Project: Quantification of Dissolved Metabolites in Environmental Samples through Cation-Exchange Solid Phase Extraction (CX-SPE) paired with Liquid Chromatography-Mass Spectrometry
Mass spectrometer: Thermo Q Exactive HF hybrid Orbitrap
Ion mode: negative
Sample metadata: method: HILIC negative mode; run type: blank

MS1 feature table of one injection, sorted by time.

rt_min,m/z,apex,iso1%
9.56,204.089,1.6e5,-
9.56,140.046,1.6e5,-
9.56,89.013,1.5e5,-
9.56,201.089,1.5e5,-
9.56,143.107,1.4e5,-
9.56,137.046,1.4e5,-
9.56,67.029,1.4e5,-
9.56,151.051,1.4e5,-
9.56,242.105,1.4e5,-
9.56,169.052,1.4e5,-
9.56,215.093,1.3e5,-
9.56,237.090,1.3e5,-
9.56,117.020,1.3e5,-
9.56,102.055,1.3e5,-
9.56,155.045,1.3e5,-
9.56,150.030,1.3e5,-
9.56,230.105,1.3e5,-
9.56,138.030,1.3e5,-
9.56,255.100,1.3e5,-
9.56,199.062,1.3e5,-
9.56,232.084,1.3e5,-
9.56,188.094,1.2e5,-
9.56,112.051,1.2e5,-
9.56,93.020,1.2e5,-
9.56,348.870,1.2e5,-
9.56,200.057,1.2e5,-
9.56,168.077,1.2e5,-
9.56,355.099,1.2e5,-
9.56,98.035,1.2e5,-
9.56,184.007,1.2e5,-
9.56,224.094,1.2e5,-
9.56,218.068,1.2e5,-
9.56,226.109,1.1e5,-
9.56,227.105,1.1e5,-
9.56,155.036,1.1e5,-
9.56,219.089,1.1e5,-
9.56,112.998,1.1e5,-
9.56,99.055,1.1e5,-
9.56,101.035,1.0e5,-
9.56,241.085,1.0e5,-
